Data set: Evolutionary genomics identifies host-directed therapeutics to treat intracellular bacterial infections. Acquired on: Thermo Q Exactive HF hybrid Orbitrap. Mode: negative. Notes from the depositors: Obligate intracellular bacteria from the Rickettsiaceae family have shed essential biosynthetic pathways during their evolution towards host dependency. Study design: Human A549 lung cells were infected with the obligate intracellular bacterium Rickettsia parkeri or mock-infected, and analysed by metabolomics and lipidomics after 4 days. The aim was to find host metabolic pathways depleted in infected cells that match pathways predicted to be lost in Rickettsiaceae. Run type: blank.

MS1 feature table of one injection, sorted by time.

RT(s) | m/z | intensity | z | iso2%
209 | 391.304 | 1.8e5 | - | -
209 | 287.994 | 1.7e5 | - | -
209 | 405.304 | 1.5e5 | - | -
209 | 463.310 | 1.2e5 | - | -
209 | 266.151 | 1.1e5 | - | -
210 | 236.105 | 2.8e5 | - | -
210 | 329.270 | 2.0e5 | - | -
210 | 344.135 | 1.9e5 | - | -
210 | 292.192 | 1.6e5 | - | -
210 | 419.239 | 1.6e5 | - | -
210 | 305.023 | 1.6e5 | - | -
210 | 788.546 | 1.3e5 | - | -
210 | 310.202 | 1.1e5 | - | -
210 | 441.253 | 3.1e5 | - | -
210 | 645.451 | 2.8e5 | - | -
210 | 309.173 | 2.7e5 | - | -
210 | 298.130 | 2.7e5 | - | -
210 | 507.375 | 2.3e5 | - | -
210 | 437.400 | 2.3e5 | - | -
210 | 523.257 | 2.1e5 | - | -
210 | 450.245 | 2.0e5 | - | -
210 | 597.261 | 1.9e5 | - | -
210 | 244.065 | 1.7e5 | - | -
210 | 445.354 | 1.5e5 | - | -
211 | 671.467 | 2.3e5 | - | -
211 | 277.217 | 1.7e5 | - | -
211 | 665.537 | 2.3e5 | - | -
211 | 375.275 | 1.7e5 | - | -
211 | 617.367 | 1.1e5 | - | -
213 | 648.371 | 6.7e4 | - | -
213 | 476.341 | 2.8e5 | - | -
213 | 340.203 | 7.6e4 | - | -
213 | 540.318 | 2.7e5 | - | -
213 | 455.250 | 1.0e5 | - | -
213 | 289.087 | 8.3e4 | - | -
213 | 448.997 | 7.3e4 | - | -
214 | 377.259 | 9.2e4 | - | -
214 | 335.296 | 8.9e4 | - | -
214 | 310.283 | 9.5e4 | - | -
214 | 379.280 | 8.9e4 | - | -
214 | 271.228 | 8.8e4 | - | -
214 | 583.352 | 7.2e4 | - | -
215 | 646.454 | 1.0e5 | - | -
215 | 355.188 | 7.0e4 | - | -
215 | 323.186 | 7.0e4 | - | -
215 | 332.270 | 6.9e4 | - | -
215 | 393.172 | 6.9e4 | - | -
215 | 677.435 | 1.2e5 | - | -
215 | 544.280 | 7.7e4 | - | -
215 | 666.541 | 7.7e4 | - | -
215 | 370.244 | 8.2e4 | - | -
215 | 473.242 | 7.6e4 | - | -
216 | 662.538 | 9.6e4 | - | -
216 | 404.310 | 9.0e4 | - | -
216 | 634.506 | 7.7e4 | - | -
216 | 387.026 | 1.1e5 | - | -
216 | 635.342 | 7.0e4 | - | -
216 | 606.324 | 6.7e4 | - | -
217 | 460.347 | 1.5e5 | - | -
217 | 554.333 | 1.2e5 | - | -
217 | 381.009 | 7.3e4 | - | -
217 | 787.290 | 8.9e4 | - | -
217 | 390.294 | 1.0e5 | - | -
218 | 276.992 | 1.0e5 | - | -
218 | 373.260 | 8.6e4 | - | -
218 | 760.515 | 8.5e4 | - | -
218 | 441.253 | 8.6e4 | - | -
218 | 239.128 | 7.9e4 | - | -
218 | 530.370 | 6.9e4 | - | -
218 | 299.006 | 6.7e4 | - | -
218 | 440.998 | 8.8e4 | - | -
218 | 295.264 | 7.5e4 | - | -
219 | 544.280 | 8.0e4 | - | -
219 | 455.014 | 7.4e4 | - | -
219 | 697.484 | 6.9e4 | - | -
219 | 1009.210 | 1.3e5 | - | -
219 | 757.280 | 1.1e5 | - | -
219 | 672.470 | 1.1e5 | - | -
219 | 421.299 | 7.8e4 | - | -
219 | 529.273 | 7.5e4 | - | -
219 | 289.087 | 7.4e4 | - | -
219 | 448.996 | 7.2e4 | - | -
219 | 691.552 | 7.2e4 | - | -
220 | 277.181 | 7.2e4 | - | -
220 | 682.571 | 9.2e4 | - | -
220 | 439.379 | 7.0e4 | - | -
220 | 769.279 | 6.9e4 | - | -
221 | 369.301 | 1.4e5 | - | -
221 | 344.979 | 8.2e4 | - | -
222 | 379.280 | 1.0e5 | - | -
222 | 630.369 | 1.0e5 | - | -
222 | 316.104 | 6.9e4 | - | -
222 | 393.284 | 1.5e5 | - | -
223 | 747.431 | 6.9e4 | - | -
223 | 404.310 | 7.8e4 | - | -
223 | 689.217 | 1.8e5 | - | -
223 | 283.257 | 1.7e5 | - | -
223 | 455.251 | 6.7e4 | - | -
223 | 756.542 | 2.4e5 | - | -
223 | 670.248 | 1.4e5 | - | -
223 | 656.232 | 1.1e5 | - | -
223 | 704.557 | 8.1e4 | - | -
224 | 673.222 | 2.0e5 | - | -
224 | 686.242 | 6.8e4 | - | -
224 | 760.515 | 6.7e4 | - | -
224 | 647.465 | 8.2e4 | - | -
224 | 611.490 | 7.2e4 | - | -
224 | 701.254 | 1.1e5 | - | -
224 | 251.201 | 8.4e4 | - | -
225 | 378.154 | 7.8e4 | - | -
225 | 248.973 | 9.3e4 | - | -
225 | 689.537 | 8.1e4 | - | -
225 | 339.327 | 7.3e4 | - | -
225 | 643.436 | 7.2e4 | - | -
225 | 422.293 | 6.9e4 | - | -
225 | 423.327 | 7.2e4 | - | -
225 | 638.509 | 6.8e4 | - | -
226 | 299.006 | 6.7e4 | - | -
226 | 691.552 | 7.0e4 | - | -
226 | 789.550 | 6.7e4 | - | -
226 | 438.294 | 8.2e4 | - | -
226 | 301.788 | 1.6e5 | - | -
226 | 617.366 | 8.7e4 | - | -
226 | 355.187 | 7.3e4 | - | -
227 | 523.379 | 1.6e5 | - | -
227 | 634.506 | 9.6e4 | - | -
227 | 529.274 | 6.8e4 | - | -
227 | 377.259 | 6.7e4 | - | -
227 | 655.422 | 1.2e5 | - | -
227 | 994.592 | 8.2e4 | - | -
228 | 441.253 | 6.8e4 | - | -
228 | 297.280 | 2.1e5 | - | -
228 | 234.975 | 7.5e4 | - | -
228 | 310.283 | 7.2e4 | - | -
228 | 726.310 | 1.7e5 | 1 | -
228 | 1026.199 | 2.4e5 | 1 | -
228 | 402.295 | 1.2e5 | - | -
228 | 712.294 | 1.0e5 | - | -
228 | 284.990 | 7.8e4 | - | -
228 | 339.302 | 7.5e4 | - | -
229 | 325.311 | 9.4e4 | - | -
229 | 379.280 | 7.5e4 | - | -
229 | 681.267 | 1.6e5 | - | -
229 | 732.264 | 7.7e4 | - | -
230 | 749.245 | 6.9e4 | - | -
230 | 383.353 | 1.4e5 | - | -
230 | 438.294 | 7.8e4 | - | -
230 | 700.501 | 1.2e5 | - | -
230 | 257.239 | 7.1e4 | - | -
231 | 727.270 | 2.6e5 | - | -
231 | 701.254 | 1.0e5 | - | -
231 | 340.203 | 7.9e4 | - | -
231 | 311.974 | 6.8e4 | - | -
231 | 742.305 | 1.5e5 | - | -
231 | 771.295 | 1.5e5 | - | -
231 | 760.515 | 7.9e4 | - | -
231 | 606.325 | 6.9e4 | - | -
231 | 717.248 | 2.3e5 | 1 | -
231 | 640.237 | 8.3e4 | - | -
231 | 789.544 | 7.2e4 | - | -
232 | 495.442 | 1.3e5 | - | -
232 | 305.023 | 9.3e4 | - | -
232 | 647.465 | 7.7e4 | - | -
232 | 256.083 | 6.8e4 | - | -
232 | 714.274 | 9.6e4 | - | -
232 | 328.236 | 7.1e4 | - | -
232 | 441.323 | 8.6e4 | - | -
232 | 313.078 | 8.0e4 | - | -
233 | 747.170 | 1.5e5 | 1 | -
233 | 746.169 | 1.7e5 | - | -
233 | 223.028 | 8.3e4 | - | -
233 | 344.135 | 1.5e5 | - | -
233 | 490.357 | 9.6e4 | - | -
233 | 443.338 | 7.6e4 | - | -
234 | 301.217 | 8.6e4 | - | -
234 | 355.187 | 9.2e4 | - | -
234 | 624.242 | 8.5e4 | - | -
234 | 404.310 | 7.6e4 | - | -
234 | 507.375 | 1.9e5 | - | -
234 | 381.337 | 1.2e5 | - | -
234 | 539.469 | 1.1e5 | - | -
234 | 699.238 | 9.2e4 | - | -
234 | 640.525 | 7.5e4 | - | -
234 | 505.397 | 6.9e4 | - | -
235 | 287.994 | 1.3e5 | - | -
235 | 333.280 | 1.2e5 | - | -
235 | 696.428 | 9.5e4 | - | -
235 | 493.360 | 8.8e4 | - | -
235 | 338.197 | 6.9e4 | - | -
235 | 465.325 | 1.3e5 | - | -
235 | 434.338 | 1.1e5 | - | -
235 | 544.280 | 7.0e4 | - | -
235 | 316.104 | 8.3e4 | - | -
235 | 328.236 | 8.0e4 | - | -
235 | 331.000 | 7.7e4 | - | -
235 | 239.129 | 7.1e4 | - | -
236 | 617.366 | 8.3e4 | - | -
237 | 646.312 | 1.0e5 | - | -
237 | 561.304 | 7.5e4 | - | -
237 | 448.997 | 7.3e4 | - | -
237 | 697.483 | 7.1e4 | - | -
237 | 352.978 | 7.7e4 | - | -
238 | 556.268 | 8.8e4 | - | -
238 | 425.364 | 2.5e5 | - | -
239 | 568.349 | 1.8e5 | 1 | 28
239 | 623.490 | 8.1e4 | - | -
239 | 747.431 | 6.9e4 | - | -
239 | 1040.215 | 2.4e5 | 1 | -
239 | 373.260 | 7.9e4 | - | -
239 | 1037.240 | 8.8e4 | - | -
239 | 504.373 | 1.9e5 | - | -
239 | 701.254 | 1.1e5 | - | -
240 | 331.000 | 7.3e4 | - | -
240 | 301.788 | 1.6e5 | - | -
240 | 698.279 | 8.5e4 | - | -
240 | 815.322 | 1.0e5 | - | -
240 | 617.366 | 8.4e4 | - | -
240 | 798.634 | 8.2e4 | - | -
240 | 691.552 | 7.5e4 | - | -
241 | 307.078 | 7.4e4 | - | -
241 | 339.327 | 1.0e5 | - | -
241 | 678.288 | 9.5e4 | - | -
241 | 768.277 | 9.3e4 | - | -
241 | 388.279 | 6.8e4 | - | -
242 | 717.249 | 1.3e5 | 1 | -
242 | 582.365 | 9.3e4 | - | -
242 | 689.536 | 7.6e4 | - | -
242 | 626.508 | 7.4e4 | - | -
242 | 802.308 | 7.0e4 | - | -
242 | 732.265 | 9.7e4 | - | -
243 | 506.271 | 1.2e5 | - | -
243 | 488.378 | 9.7e4 | - | -
243 | 443.338 | 7.6e4 | - | -
243 | 681.267 | 9.5e4 | - | -
243 | 301.787 | 8.3e4 | - | -
243 | 379.156 | 7.2e4 | - | -
244 | 797.311 | 7.7e4 | - | -
244 | 479.447 | 9.1e4 | - | -
244 | 626.221 | 8.3e4 | - | -
244 | 648.372 | 8.1e4 | - | -
244 | 441.281 | 7.5e4 | - | -
245 | 785.311 | 1.0e5 | - | -
245 | 682.572 | 8.3e4 | - | -
245 | 677.392 | 7.8e4 | - | -
245 | 420.323 | 6.8e4 | - | -
245 | 355.187 | 7.4e4 | - | -
245 | 411.348 | 2.0e5 | - | -
245 | 305.023 | 9.8e4 | - | -
246 | 291.007 | 1.3e5 | - | -
246 | 835.264 | 8.2e4 | - | -
246 | 381.009 | 8.0e4 | - | -
247 | 699.498 | 1.8e5 | - | -
247 | 729.286 | 8.3e4 | - | -
247 | 837.279 | 9.6e4 | - | -
247 | 834.305 | 9.1e4 | - | -
247 | 391.304 | 6.9e4 | - | -
247 | 448.997 | 7.0e4 | - | -
248 | 461.291 | 9.0e4 | - | -
248 | 639.236 | 9.2e4 | - | -
248 | 768.276 | 7.8e4 | - | -
248 | 583.353 | 6.8e4 | - | -
248 | 379.281 | 9.0e4 | - | -
248 | 451.309 | 7.2e4 | - | -
248 | 726.388 | 7.0e4 | - | -
248 | 519.349 | 8.3e4 | - | -
249 | 301.794 | 1.5e5 | - | -
249 | 543.359 | 1.1e5 | - | -
249 | 701.511 | 8.6e4 | - | -
249 | 850.300 | 8.5e4 | - | -
249 | 301.217 | 7.7e4 | - | -
249 | 522.323 | 1.6e5 | 1 | -
249 | 915.601 | 2.4e5 | 1 | 22
249 | 975.622 | 9.1e4 | - | -
249 | 441.323 | 7.6e4 | - | -
249 | 704.556 | 7.4e4 | - | -
249 | 381.009 | 6.8e4 | - | -
250 | 853.274 | 1.2e5 | 1 | -
250 | 835.264 | 1.2e5 | - | -
250 | 951.577 | 1.0e5 | 1 | -
250 | 832.289 | 7.0e4 | - | -
250 | 760.515 | 8.2e4 | - | -
250 | 561.304 | 7.7e4 | - | -
250 | 978.596 | 1.8e5 | 1 | -
250 | 301.787 | 1.2e5 | - | -
250 | 626.510 | 8.6e4 | - | -
250 | 1051.256 | 7.8e4 | - | -
251 | 1054.231 | 2.2e5 | 1 | -
251 | 726.266 | 2.6e5 | - | -
251 | 1037.240 | 7.9e4 | - | -
252 | 714.274 | 1.5e5 | - | -
252 | 456.274 | 8.5e4 | - | -
252 | 393.172 | 7.8e4 | - | -
252 | 677.392 | 6.8e4 | - | -
252 | 654.304 | 1.1e5 | - | -
252 | 700.258 | 1.0e5 | - | -
252 | 672.470 | 9.2e4 | - | -
252 | 416.022 | 8.3e4 | - | -
252 | 643.211 | 1.7e5 | - | -
252 | 301.794 | 1.7e5 | - | -
252 | 699.283 | 9.3e4 | - | -
252 | 691.552 | 7.7e4 | - | -
253 | 826.260 | 1.1e5 | - | -
253 | 366.993 | 1.3e5 | - | -
253 | 726.309 | 1.1e5 | - | -
253 | 684.263 | 1.8e5 | 1 | -
253 | 745.280 | 7.8e4 | - | -
253 | 698.280 | 2.4e5 | - | -
253 | 729.285 | 1.5e5 | - | -
253 | 636.242 | 9.3e4 | - | -
253 | 583.353 | 7.9e4 | - | -
253 | 316.104 | 7.2e4 | - | -
254 | 561.304 | 8.0e4 | - | -
254 | 299.006 | 7.7e4 | - | -
254 | 754.342 | 2.1e5 | 1 | -
254 | 378.154 | 8.4e4 | - | -
254 | 340.203 | 7.0e4 | - | -
255 | 737.327 | 7.7e4 | - | -
255 | 727.270 | 6.8e4 | - | -
255 | 740.326 | 1.6e5 | 1 | -
255 | 730.296 | 7.9e4 | - | -
255 | 747.431 | 7.4e4 | - | -
256 | 756.305 | 1.3e5 | - | -
257 | 752.326 | 1.1e5 | - | -
257 | 438.294 | 7.1e4 | - | -
258 | 813.601 | 2.3e5 | 1 | -
258 | 522.323 | 7.4e4 | - | -
258 | 770.337 | 1.3e5 | - | -
258 | 381.009 | 6.7e4 | - | -
260 | 726.310 | 1.1e5 | - | -
260 | 709.298 | 2.2e5 | - | -
260 | 223.028 | 1.2e5 | - | -
260 | 799.327 | 1.0e5 | - | -
260 | 760.296 | 7.8e4 | - | -
260 | 647.306 | 1.7e5 | 1 | -
260 | 820.188 | 1.6e5 | 1 | 63
260 | 712.295 | 6.8e4 | - | -
260 | 729.286 | 1.5e5 | 1 | -
260 | 301.788 | 9.1e4 | - | -
260 | 308.268 | 7.8e4 | - | -
261 | 239.059 | 9.5e4 | - | -
261 | 728.289 | 1.0e5 | - | -
261 | 745.279 | 3.0e5 | 1 | -
261 | 742.305 | 1.8e5 | - | -
262 | 373.010 | 1.9e5 | - | -
262 | 682.571 | 7.4e4 | - | -
262 | 668.268 | 1.2e5 | - | -
263 | 301.792 | 2.4e5 | - | -
263 | 701.253 | 6.7e4 | - | -
264 | 1068.246 | 1.7e5 | - | -
264 | 727.269 | 1.1e5 | - | -
264 | 1065.272 | 8.2e4 | - | -
264 | 724.294 | 7.7e4 | - | -
264 | 583.353 | 6.9e4 | - | -
265 | 717.248 | 8.4e4 | - | -
265 | 289.087 | 7.5e4 | - | -
266 | 652.273 | 1.5e5 | - | -
267 | 301.788 | 1.2e5 | - | -
267 | 817.293 | 2.2e5 | 1 | -
267 | 868.290 | 1.2e5 | 1 | -
267 | 653.252 | 2.2e5 | 1 | -
267 | 312.290 | 1.0e5 | - | -
267 | 689.536 | 8.8e4 | - | -
267 | 251.201 | 7.7e4 | - | -
268 | 440.310 | 8.7e4 | - | -
268 | 845.590 | 7.9e4 | - | -
268 | 463.309 | 6.8e4 | - | -
268 | 859.606 | 1.2e5 | - | -
268 | 757.313 | 8.1e4 | - | -
268 | 355.187 | 8.0e4 | - | -
268 | 325.311 | 1.6e5 | - | -
268 | 623.491 | 1.1e5 | - | -
268 | 378.154 | 6.7e4 | - | -
269 | 596.381 | 1.1e5 | - | -
269 | 411.384 | 9.7e4 | - | -
269 | 706.320 | 9.7e4 | - | -
269 | 910.567 | 2.7e5 | - | -
269 | 827.558 | 2.0e5 | - | -
269 | 667.552 | 9.1e4 | - | -
269 | 843.352 | 8.8e4 | - | -
269 | 992.569 | 8.2e4 | - | -
269 | 913.541 | 9.7e4 | - | -
269 | 896.552 | 6.9e4 | - | -
270 | 331.000 | 7.1e4 | - | -
270 | 911.571 | 1.5e5 | - | -
270 | 537.489 | 8.4e4 | - | -
270 | 532.404 | 1.4e5 | 1 | -
270 | 409.311 | 2.6e5 | - | -
270 | 581.516 | 8.6e4 | - | -
270 | 708.529 | 7.2e4 | - | -
271 | 775.525 | 2.1e5 | 1 | -
271 | 610.397 | 1.2e5 | - | -
271 | 516.409 | 1.0e5 | - | -
271 | 410.315 | 9.4e4 | - | -
271 | 344.979 | 8.1e4 | - | -
272 | 453.395 | 2.4e5 | 1 | -
272 | 857.527 | 7.8e4 | - | -
272 | 391.304 | 6.7e4 | - | -
272 | 729.285 | 2.0e5 | - | -
272 | 664.293 | 8.8e4 | - | -
272 | 409.369 | 7.6e4 | - | -
